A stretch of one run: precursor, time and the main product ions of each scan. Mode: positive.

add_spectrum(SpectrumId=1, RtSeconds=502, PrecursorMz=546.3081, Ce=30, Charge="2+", masses=[84.081, 86.097, 87.101, 129.102, 136.076, 157.133, 185.128, 199.181, 204.134, 242.187, 244.094, 249.159, 278.112, 315.131, 317.216, 388.255, 391.195, 407.159, 428.220, 461.168, 478.195, 517.307, 563.280, 591.277, 631.349, 794.404, 795.400, 907.470], heights=[56, 999, 34, 232, 133, 566, 295, 42, 142, 33, 93, 81, 97, 188, 61, 54, 35, 94, 60, 61, 106, 34, 38, 52, 74, 154, 40, 40])

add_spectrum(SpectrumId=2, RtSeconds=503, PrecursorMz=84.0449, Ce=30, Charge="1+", masses=[55.055, 56.050, 56.966, 70.003, 71.952, 84.045], heights=[59, 196, 6, 27, 10, 999])

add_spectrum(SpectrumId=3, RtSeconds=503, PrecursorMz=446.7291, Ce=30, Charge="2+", masses=[70.115, 86.097, 87.101, 189.124, 271.061, 519.266, 591.253, 592.262, 704.334, 705.341], heights=[97, 999, 32, 83, 51, 38, 767, 175, 166, 40])

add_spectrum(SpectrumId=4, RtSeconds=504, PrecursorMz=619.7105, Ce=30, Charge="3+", masses=[129.103, 178.263, 186.124, 228.171, 251.450, 256.167, 267.180, 285.195, 317.764, 393.177, 673.388, 673.885, 674.399, 713.947, 722.929, 723.426, 723.929, 778.463, 786.972, 787.479, 787.964, 836.501, 837.006, 837.512], heights=[999, 85, 409, 165, 69, 143, 128, 191, 77, 104, 571, 227, 206, 98, 590, 611, 290, 100, 538, 507, 208, 271, 127, 112])

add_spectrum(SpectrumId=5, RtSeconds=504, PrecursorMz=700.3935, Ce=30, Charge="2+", masses=[101.072, 143.117, 145.670, 159.093, 171.113, 190.414, 190.826, 191.103, 212.106, 230.115, 247.105, 267.528, 279.162, 301.151, 594.399, 695.409, 794.465, 893.529], heights=[521, 695, 240, 509, 646, 256, 220, 951, 402, 489, 380, 236, 240, 413, 299, 543, 999, 502])

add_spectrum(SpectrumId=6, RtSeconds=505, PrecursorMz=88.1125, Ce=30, masses=[56.050, 69.071, 70.066, 72.045, 72.999], heights=[32, 39, 999, 36, 113])

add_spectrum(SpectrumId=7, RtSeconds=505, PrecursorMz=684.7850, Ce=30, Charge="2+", masses=[104.053, 130.065, 132.082, 133.062, 136.076, 159.093, 186.088, 187.086, 188.068, 212.068, 213.050, 216.114, 229.095, 230.078, 244.108, 246.091, 247.104, 251.102, 257.122, 279.100, 284.102, 301.127, 317.126, 343.140, 358.150, 361.119, 399.129, 432.153], heights=[290, 287, 156, 589, 583, 999, 266, 176, 127, 195, 285, 231, 179, 612, 567, 191, 723, 180, 126, 333, 122, 125, 140, 117, 118, 139, 143, 207])

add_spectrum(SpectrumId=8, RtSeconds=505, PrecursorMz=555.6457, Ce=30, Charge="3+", masses=[136.076, 182.082, 213.650, 262.073, 357.816, 393.177, 420.254, 457.268, 462.959, 463.280, 489.285, 495.283, 495.617, 495.953, 501.296, 501.626, 501.967, 524.820, 555.644, 608.357, 620.354, 620.856, 621.355, 676.898, 1620.860], heights=[590, 155, 184, 189, 138, 227, 154, 146, 161, 141, 203, 215, 636, 320, 449, 591, 268, 250, 999, 182, 733, 228, 160, 169, 170])

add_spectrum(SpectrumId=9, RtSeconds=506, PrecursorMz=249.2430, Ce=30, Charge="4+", masses=[71.229, 140.144, 141.147, 161.097, 204.140, 220.905, 245.722, 302.279, 302.784, 315.291, 358.344, 358.845, 371.355, 464.419, 465.425, 490.437, 576.546, 577.544, 603.547], heights=[35, 999, 100, 52, 37, 30, 40, 99, 43, 37, 200, 107, 31, 179, 70, 63, 160, 59, 54])

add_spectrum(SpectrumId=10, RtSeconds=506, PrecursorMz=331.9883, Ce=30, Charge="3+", masses=[98.985, 140.144, 141.147, 169.087, 371.851, 372.348, 427.916, 428.412, 464.418, 603.549, 604.562, 629.581, 715.674, 716.691, 741.692, 742.692], heights=[50, 999, 83, 57, 104, 50, 121, 74, 44, 190, 69, 30, 190, 82, 33, 46])

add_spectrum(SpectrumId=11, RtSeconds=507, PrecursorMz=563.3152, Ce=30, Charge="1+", masses=[70.066, 198.219, 205.148, 235.245, 292.125, 349.181, 350.185, 375.158, 393.176, 394.177, 536.507], heights=[48, 41, 41, 47, 88, 473, 45, 65, 999, 79, 42])

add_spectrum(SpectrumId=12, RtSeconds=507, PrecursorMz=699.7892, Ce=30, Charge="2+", masses=[97.727, 130.065, 132.082, 133.062, 159.091, 187.089, 198.087, 213.053, 225.321, 229.095, 230.078, 244.108, 247.105, 284.102, 379.159, 393.169, 394.184, 399.129, 547.213, 556.197, 595.334, 618.238, 732.296, 794.465, 831.362, 871.354, 888.383, 1234.219], heights=[151, 231, 161, 210, 999, 178, 92, 129, 90, 89, 295, 190, 321, 98, 139, 109, 104, 89, 254, 89, 95, 128, 156, 104, 133, 110, 159, 113])

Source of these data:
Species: Homo sapiens
Instrument: Agilent 6545 QTOF
Material: breast cancer cells
Genotype: control (empty vector)
Strain: MDA-MB-231
Extract: 80% methanol
This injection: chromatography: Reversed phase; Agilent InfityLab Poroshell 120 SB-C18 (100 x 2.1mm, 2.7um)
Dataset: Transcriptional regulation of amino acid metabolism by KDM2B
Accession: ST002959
